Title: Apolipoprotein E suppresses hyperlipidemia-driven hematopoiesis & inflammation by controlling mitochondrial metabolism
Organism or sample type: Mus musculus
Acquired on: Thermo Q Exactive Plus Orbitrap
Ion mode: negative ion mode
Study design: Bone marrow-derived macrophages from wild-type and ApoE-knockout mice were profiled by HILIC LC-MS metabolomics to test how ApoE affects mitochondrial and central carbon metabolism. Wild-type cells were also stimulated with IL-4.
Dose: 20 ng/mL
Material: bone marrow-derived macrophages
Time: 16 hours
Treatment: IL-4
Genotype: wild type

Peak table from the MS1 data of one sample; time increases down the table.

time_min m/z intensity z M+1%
11.51 463.013 5.1e4 - -
11.54 112.052 1.2e6 - -
11.54 141.081 1.1e6 - -
11.54 140.242 5.7e5 - -
11.54 323.045 3.6e5 - -
11.54 217.012 3.6e5 - -
11.54 254.961 1.7e5 - -
11.54 227.065 1.6e5 - -
11.54 403.066 1.6e5 - -
11.54 412.084 1.2e5 - -
11.54 221.067 1.2e5 - -
11.54 274.105 1.1e5 - -
11.54 117.001 7.8e4 - -
11.54 317.073 7.4e4 - -
11.54 199.171 6.7e4 - -
11.54 156.028 6.5e4 - -
11.54 406.166 5.8e4 - -
11.54 282.102 5.7e4 - -
11.54 425.058 5.4e4 - -
11.56 141.064 4.3e5 - -
11.56 180.042 3.2e5 1 23
11.56 222.030 2.3e5 - -
11.56 257.008 1.1e5 - -
11.56 186.039 1.1e5 - -
11.56 322.996 9.5e4 - -
11.56 296.087 8.7e4 - -
11.56 335.129 7.5e4 - -
11.56 206.011 6.1e4 - -
11.56 378.957 5.6e4 - -
11.56 313.096 4.7e4 - -
11.59 141.802 3.0e5 - -
11.62 143.992 2.9e5 - -
11.62 301.141 2.5e5 - -
11.62 254.991 1.8e5 - -
11.62 283.029 1.8e5 - -
11.62 183.033 7.1e4 - -
11.62 276.973 7.0e4 - -
11.62 147.050 6.3e4 - -
11.62 268.130 6.2e4 - -
11.62 119.973 5.6e4 - -
